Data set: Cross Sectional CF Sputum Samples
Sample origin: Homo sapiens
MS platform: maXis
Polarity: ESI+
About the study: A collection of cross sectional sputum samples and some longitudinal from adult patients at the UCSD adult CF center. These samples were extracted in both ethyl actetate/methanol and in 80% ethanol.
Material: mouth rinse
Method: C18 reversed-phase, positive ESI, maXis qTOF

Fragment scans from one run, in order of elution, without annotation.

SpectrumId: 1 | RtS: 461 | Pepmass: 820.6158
mz|RA
95.0495|10
141.0424|13
146.9522|15
184.0498|100
185.0541|15
232.8795|21
264.2456|12
274.0760|11
296.8484|10
335.3283|10
365.8252|11
375.2542|11
386.8493|11
427.0118|10
435.3461|10
477.2480|12
489.0150|11
523.2368|14
560.2708|10
632.5665|15
633.5776|13
639.5388|12
713.8310|10
760.5450|11
761.5524|14
763.5466|10
777.5406|10
817.6366|14

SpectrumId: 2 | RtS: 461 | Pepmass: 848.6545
mz|RA
86.0722|8
109.0034|9
140.0453|10
141.0542|8
158.9323|7
184.0499|100
185.0504|10
392.8509|9
409.8399|9
424.0428|7
432.7947|7
473.9488|8
489.9034|9
492.8427|8
575.3436|9
589.6408|8
606.5493|20
632.3950|8
638.5438|8
641.5764|12
689.4415|9
704.5192|7
746.1517|8
787.5495|8
790.5545|8
794.5784|8
832.5139|8
846.6347|9

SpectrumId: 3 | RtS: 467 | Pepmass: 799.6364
mz|RA
80.9137|9
82.9062|10
96.0078|9
104.0777|11
108.0071|12
134.9696|9
143.0997|11
184.0510|100
194.9771|10
214.1345|9
288.1515|10
306.9904|9
319.1466|9
354.1780|10
361.2051|8
388.0353|7
403.1109|8
418.8682|7
420.8806|7
510.3712|7
600.7913|9
604.5711|7
622.5658|8
657.5871|8
728.0991|7
754.1505|7
796.6257|7
799.6365|7

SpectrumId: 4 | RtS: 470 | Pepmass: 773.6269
mz|RA
87.0177|12
132.9628|9
143.0212|13
162.0255|10
184.0510|100
185.0532|21
194.9854|14
196.9950|14
244.1225|10
289.9191|16
298.9417|12
312.9229|10
445.1066|9
460.9350|16
482.8235|11
504.3575|13
554.1756|12
562.0797|12
582.6483|14
591.5254|9
596.6712|9
605.7715|10
608.9266|11
623.7866|10
642.7255|10
679.7935|10
686.4857|10
715.5748|10

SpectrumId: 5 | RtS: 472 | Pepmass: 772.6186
mz|RA
84.0418|12
93.1167|13
176.0407|13
184.0497|100
185.0546|31
185.0755|15
227.1356|12
267.0939|15
339.1250|17
340.8625|11
386.9626|15
424.0059|11
437.0192|11
484.0556|12
508.3643|13
518.7899|12
520.5482|12
529.2701|11
544.7483|12
546.6987|15
576.7414|13
586.8925|11
612.0695|12
615.6650|12
616.8346|11
632.7249|12
656.4042|13
772.6109|13

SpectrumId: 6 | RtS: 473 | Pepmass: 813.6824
mz|RA
120.0533|11
136.0435|13
162.9149|11
168.0430|10
169.1039|13
171.0408|10
183.8442|14
184.0170|11
184.0501|100
184.1160|15
185.0508|13
186.0563|9
204.0655|11
219.1647|9
226.0942|15
263.0868|10
330.1102|10
339.2899|12
372.1644|9
432.2863|9
435.9478|12
524.8069|11
554.8306|11
560.7933|9
561.1559|11
601.7706|12
618.9597|9
674.3204|10
